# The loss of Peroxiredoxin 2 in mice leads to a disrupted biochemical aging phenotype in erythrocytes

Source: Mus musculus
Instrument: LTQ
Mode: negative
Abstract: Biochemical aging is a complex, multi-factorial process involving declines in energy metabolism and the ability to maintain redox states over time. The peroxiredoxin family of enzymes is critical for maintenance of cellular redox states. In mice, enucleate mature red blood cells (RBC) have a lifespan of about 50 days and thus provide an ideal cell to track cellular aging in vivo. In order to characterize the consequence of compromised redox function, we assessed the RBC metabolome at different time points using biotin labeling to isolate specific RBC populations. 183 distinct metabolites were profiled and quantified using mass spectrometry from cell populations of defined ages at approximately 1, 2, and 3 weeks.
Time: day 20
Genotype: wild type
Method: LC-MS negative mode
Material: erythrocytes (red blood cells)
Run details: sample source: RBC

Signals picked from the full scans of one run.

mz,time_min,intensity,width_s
487.4,5.40,5.8e3,3
608.4,5.40,5.3e3,3
689.7,5.40,4.6e3,3
176.2,5.40,4.2e3,4
224.2,5.40,3.1e3,4
354.5,5.40,9.8e3,4
430.2,5.40,7.7e3,2
465.7,5.40,6.8e3,6
362.3,5.40,5.2e3,3
220.2,5.40,5.0e3,2
680.0,5.40,4.7e3,4
174.1,5.40,4.7e3,5
543.5,5.40,4.4e3,4
310.4,5.40,4.2e3,8
549.3,5.40,3.2e3,2
496.2,5.41,1.3e4,2
653.4,5.41,1.0e4,2
389.0,5.41,8.6e3,6
334.4,5.41,6.9e3,4
542.3,5.41,4.3e3,4
756.6,5.41,2.8e3,2
238.4,5.41,2.4e3,3
398.2,5.42,1.2e4,5
367.4,5.42,1.2e4,4
637.6,5.42,1.1e4,1
636.9,5.42,9.4e3,3
466.3,5.42,9.0e3,3
375.2,5.42,8.8e3,8
668.6,5.42,8.6e3,4
433.2,5.42,8.1e3,6
235.3,5.42,7.8e3,3
537.4,5.42,6.8e3,10
594.1,5.42,6.7e3,6
649.9,5.42,6.3e3,6
555.5,5.42,5.9e3,16
658.7,5.42,5.2e3,7
528.2,5.42,4.2e3,6
511.0,5.42,3.8e3,3
547.3,5.42,3.5e3,4
823.4,5.42,3.4e3,8
748.5,5.42,2.6e3,6
154.1,5.42,2.5e3,3
196.4,5.42,2.4e3,4
393.6,5.42,9.7e3,4
452.7,5.42,8.6e3,3
444.4,5.42,8.4e3,2
606.3,5.42,8.2e3,4
521.2,5.42,8.1e3,11
451.2,5.42,7.5e3,4
391.1,5.42,7.4e3,2
720.4,5.42,6.6e3,8
506.1,5.42,6.5e3,3
492.3,5.42,5.8e3,3
616.4,5.42,5.5e3,2
609.3,5.42,4.3e3,3
886.9,5.42,3.7e3,4
736.4,5.42,3.4e3,6
775.7,5.42,2.9e3,3
400.1,5.43,1.3e4,3
357.3,5.43,1.1e4,8
692.5,5.43,9.9e3,3
784.9,5.43,9.1e3,2
665.8,5.43,8.3e3,3
324.4,5.43,8.3e3,3
581.7,5.43,6.8e3,8
415.9,5.43,6.3e3,5
435.2,5.43,6.1e3,4
153.1,5.43,6.1e3,3
573.2,5.43,5.8e3,4
861.5,5.43,5.8e3,9
680.6,5.43,5.7e3,2
535.4,5.43,4.9e3,2
452.4,5.43,4.9e3,6
701.7,5.43,4.7e3,4
778.3,5.43,4.0e3,4
511.5,5.43,3.7e3,3
502.7,5.43,3.6e3,4
100.1,5.43,3.5e3,2
342.5,5.44,1.1e4,5
137.1,5.44,1.1e4,18
472.3,5.44,9.2e3,3
500.3,5.44,9.0e3,5
431.8,5.44,7.9e3,2
670.5,5.44,7.7e3,4
350.3,5.44,7.6e3,1
244.3,5.44,6.2e3,4
766.6,5.44,5.6e3,8
610.8,5.44,5.2e3,6
804.8,5.44,4.3e3,3
641.0,5.44,4.3e3,4
863.4,5.44,3.7e3,3
321.4,5.44,1.0e4,3
392.5,5.44,9.9e3,6
498.4,5.44,8.2e3,9
464.8,5.44,7.6e3,8
663.8,5.44,6.6e3,3
604.3,5.44,6.5e3,3
432.3,5.44,5.5e3,5
580.0,5.44,5.4e3,3
377.0,5.44,5.2e3,4
193.2,5.44,4.9e3,8
669.5,5.44,4.6e3,4
721.0,5.44,4.4e3,3
322.4,5.44,4.1e3,3
540.4,5.44,3.9e3,4
142.2,5.44,3.4e3,3
837.5,5.44,3.3e3,5
806.6,5.44,3.2e3,3
337.4,5.45,1.1e4,4
571.4,5.45,8.7e3,2
592.5,5.45,8.2e3,3
194.2,5.45,7.4e3,4
430.7,5.45,6.8e3,5
549.6,5.45,6.7e3,6
611.6,5.45,5.2e3,2
794.0,5.45,4.8e3,4
672.7,5.45,4.7e3,2
226.3,5.45,4.6e3,3
628.4,5.45,4.1e3,3
642.2,5.45,3.6e3,2
889.2,5.45,3.0e3,5
712.5,5.45,2.3e3,4
415.2,5.46,9.3e3,2
414.2,5.46,8.6e3,3
413.5,5.46,7.7e3,3
644.9,5.46,7.1e3,3
274.2,5.46,6.1e3,3
428.4,5.46,5.4e3,4
451.5,5.46,5.4e3,11
702.5,5.46,4.6e3,2
736.1,5.46,4.5e3,5
862.3,5.46,3.6e3,5
176.2,5.46,2.1e3,3
230.3,5.46,1.1e4,5
440.4,5.46,1.1e4,4
442.6,5.46,9.2e3,3
455.4,5.46,9.1e3,4
664.4,5.46,7.4e3,10
360.4,5.46,7.2e3,5
738.4,5.46,5.9e3,2
434.6,5.46,4.6e3,2
466.7,5.46,4.4e3,5
577.7,5.46,4.3e3,4
450.4,5.46,3.0e3,3
397.3,5.47,1.2e4,8
551.7,5.47,7.1e3,3
638.1,5.47,6.8e3,3
460.4,5.47,6.0e3,3
358.2,5.47,3.8e3,4
710.3,5.47,3.3e3,3
550.6,5.47,1.2e4,1
573.5,5.47,1.2e4,1
538.6,5.47,1.1e4,2
572.4,5.47,1.1e4,3
407.5,5.47,1.0e4,9
618.1,5.47,9.3e3,3
412.7,5.47,7.3e3,7
379.4,5.47,7.2e3,5
849.2,5.47,5.4e3,11
677.6,5.47,4.9e3,8
722.6,5.47,4.5e3,4
525.3,5.47,3.9e3,3
565.1,5.47,3.3e3,3
382.4,5.48,1.0e4,4
541.0,5.48,1.0e4,2
355.4,5.48,9.9e3,5
374.4,5.48,9.3e3,9
563.5,5.48,3.4e3,4
625.3,5.48,3.2e3,5
348.5,5.49,1.3e4,3
507.8,5.49,1.3e4,3
561.6,5.49,1.2e4,5
601.2,5.49,1.1e4,2
294.2,5.49,1.0e4,2
141.1,5.49,1.0e4,2
878.4,5.49,8.5e3,1
731.6,5.49,8.4e3,6
463.6,5.49,7.6e3,10
640.4,5.49,6.7e3,1
887.3,5.49,6.6e3,7
886.7,5.49,6.5e3,3
558.3,5.49,6.1e3,6
617.6,5.49,5.8e3,8
618.5,5.49,5.4e3,13
870.7,5.49,5.3e3,3
148.1,5.49,4.9e3,12
308.4,5.49,4.5e3,9
314.4,5.49,1.1e4,5
538.7,5.49,1.0e4,7
514.1,5.49,1.0e4,2
580.6,5.49,9.3e3,4
622.7,5.49,9.2e3,3
701.1,5.49,8.8e3,2
469.2,5.49,8.5e3,8
691.4,5.49,8.3e3,3
918.4,5.49,6.5e3,3
586.9,5.49,6.5e3,3
752.6,5.49,6.3e3,10
154.5,5.49,5.7e3,3
739.5,5.49,5.3e3,2
748.5,5.49,5.0e3,5
556.4,5.49,5.0e3,8
783.5,5.49,4.9e3,3
686.5,5.49,4.9e3,9
574.4,5.49,4.4e3,6
504.4,5.49,4.3e3,2
844.6,5.49,3.9e3,4
606.9,5.50,1.3e4,2
134.3,5.50,1.2e4,8
794.4,5.50,1.2e4,2
694.3,5.50,9.9e3,4
877.6,5.50,9.0e3,3
169.2,5.50,8.9e3,5
479.4,5.50,6.6e3,9
532.3,5.50,6.1e3,3
709.4,5.50,5.7e3,4
587.4,5.50,4.6e3,5
614.5,5.50,4.0e3,3
774.9,5.50,3.9e3,4
674.3,5.50,3.0e3,5
231.2,5.51,1.0e4,4
649.5,5.51,1.0e4,3
693.2,5.51,9.9e3,1
692.1,5.51,7.9e3,6
478.7,5.51,7.4e3,3
289.1,5.51,7.1e3,1
616.5,5.51,6.5e3,5
638.6,5.51,6.4e3,3
743.5,5.51,5.6e3,3
499.5,5.51,5.0e3,3
817.8,5.51,4.4e3,3
116.2,5.51,3.9e3,6
719.6,5.51,1.1e4,7
667.6,5.51,9.3e3,3
393.3,5.51,8.6e3,4
664.6,5.51,7.9e3,4
493.4,5.51,7.4e3,9
595.9,5.51,6.5e3,2
470.2,5.51,5.1e3,5
390.4,5.51,5.1e3,7
413.3,5.51,4.9e3,9
437.4,5.51,4.9e3,3
177.2,5.51,4.8e3,11
273.1,5.51,4.4e3,7
432.4,5.51,4.2e3,4
857.6,5.51,3.4e3,3
613.7,5.51,3.3e3,3
659.5,5.52,1.3e4,7
632.7,5.52,1.3e4,3
477.4,5.52,1.1e4,5
424.5,5.52,9.9e3,3
261.3,5.52,8.0e3,5
245.2,5.52,7.5e3,3
400.0,5.52,7.1e3,3
422.2,5.52,6.8e3,9
679.6,5.52,6.6e3,3
751.5,5.52,6.5e3,5
191.3,5.52,6.4e3,6
689.6,5.52,5.2e3,3
389.4,5.52,5.0e3,3
605.4,5.52,4.7e3,5
672.3,5.52,4.5e3,3
497.5,5.52,3.9e3,4
711.8,5.52,3.3e3,3
768.5,5.52,2.8e3,4
220.4,5.52,2.7e3,3
408.3,5.53,8.4e3,4
326.5,5.53,8.3e3,7
495.2,5.53,8.0e3,4
563.9,5.53,6.1e3,3
628.9,5.53,5.4e3,3
470.8,5.53,4.0e3,3
126.1,5.53,3.9e3,8
217.2,5.53,3.6e3,6
460.5,5.53,9.1e3,4
882.4,5.53,9.1e3,1
478.4,5.53,8.0e3,3
328.2,5.53,7.3e3,2
681.5,5.53,6.6e3,6
273.4,5.53,6.3e3,3
426.5,5.53,6.2e3,5
708.2,5.53,5.5e3,5
690.0,5.53,5.5e3,3
362.3,5.53,4.1e3,4
754.2,5.53,4.0e3,4
498.5,5.53,4.0e3,2
724.0,5.53,3.4e3,4
890.5,5.53,3.3e3,3
666.6,5.54,1.1e4,9
591.5,5.54,8.8e3,3
720.7,5.54,7.5e3,10
690.5,5.54,7.5e3,10
464.3,5.54,7.0e3,8
612.9,5.54,7.0e3,5
369.4,5.54,6.7e3,4
212.1,5.54,6.5e3,3
881.6,5.54,5.4e3,7
676.4,5.54,4.9e3,3
384.5,5.54,4.8e3,4
902.6,5.54,4.7e3,5
600.1,5.54,4.5e3,5
348.4,5.54,1.2e4,2
337.2,5.54,1.1e4,1
721.6,5.54,9.5e3,3
131.2,5.54,8.6e3,4
448.5,5.54,8.4e3,7
886.4,5.54,5.6e3,3
132.2,5.54,5.0e3,6
697.7,5.54,4.9e3,4
197.2,5.54,4.5e3,5
688.9,5.54,4.4e3,5
578.7,5.54,2.7e3,2
615.7,5.54,2.5e3,3
830.4,5.55,8.5e3,4
462.4,5.55,8.0e3,8
361.2,5.55,7.9e3,6
168.2,5.55,6.1e3,6
776.1,5.55,5.3e3,5
176.2,5.55,2.7e3,2
661.8,5.56,1.2e4,5
399.1,5.56,1.0e4,5
678.0,5.56,8.6e3,5
181.2,5.56,5.9e3,13
327.5,5.56,5.8e3,4
626.4,5.56,4.2e3,7
749.4,5.56,3.9e3,5
208.2,5.56,1.3e4,4
636.7,5.56,1.1e4,5
692.6,5.56,9.8e3,5
219.3,5.56,8.5e3,7
845.3,5.56,6.5e3,4
484.1,5.56,5.9e3,3
370.3,5.56,4.4e3,7
607.7,5.56,4.3e3,2
866.1,5.56,2.5e3,4
645.7,5.57,8.7e3,6
693.5,5.57,8.6e3,5
644.6,5.57,8.6e3,4
595.1,5.57,7.3e3,5
310.4,5.57,5.7e3,2
682.7,5.57,5.0e3,5
707.4,5.57,4.6e3,2
266.3,5.57,4.0e3,4
674.7,5.57,3.6e3,3
640.5,5.57,3.2e3,3
521.7,5.57,2.9e3,3
680.6,5.58,1.0e4,2
721.2,5.58,7.7e3,2
280.4,5.58,5.8e3,2
388.2,5.58,5.0e3,2
806.0,5.58,4.9e3,5
496.4,5.58,4.7e3,3
794.4,5.58,4.5e3,4
823.1,5.58,4.4e3,4
263.2,5.58,4.2e3,5
148.2,5.58,4.1e3,3
642.5,5.58,3.9e3,2
152.2,5.58,7.7e3,5
583.7,5.58,6.9e3,1
114.2,5.58,6.2e3,4
596.0,5.58,5.8e3,3
653.9,5.58,5.5e3,6
679.6,5.59,9.9e3,4
836.5,5.59,8.7e3,4
862.2,5.59,8.6e3,4
520.5,5.59,6.1e3,6
871.3,5.59,5.3e3,5
570.0,5.59,4.1e3,3
776.7,5.59,3.8e3,5
855.3,5.60,5.6e3,3
441.0,5.60,5.1e3,4
170.3,5.60,4.2e3,4
383.1,5.60,1.1e4,2
452.5,5.60,5.9e3,4
558.4,5.60,4.7e3,4
590.3,5.60,4.0e3,5
606.7,5.60,3.6e3,3
438.3,5.61,9.1e3,4
575.4,5.61,9.0e3,3
507.5,5.61,8.6e3,16
462.7,5.61,5.6e3,5
223.2,5.61,4.5e3,7
439.2,5.62,1.2e4,2
419.3,5.62,1.2e4,9
528.4,5.62,1.2e4,2
847.5,5.62,1.0e4,3
670.2,5.62,9.4e3,3
526.5,5.62,8.3e3,6
127.2,5.62,7.8e3,3
200.2,5.62,7.4e3,12
130.3,5.62,7.0e3,6
160.2,5.62,5.7e3,14
198.1,5.62,1.3e4,3
571.5,5.62,1.2e4,2
651.3,5.62,1.1e4,3
879.6,5.62,1.1e4,3
818.3,5.62,1.0e4,8
442.5,5.62,1.0e4,6
722.3,5.62,9.7e3,2
188.3,5.62,9.4e3,2
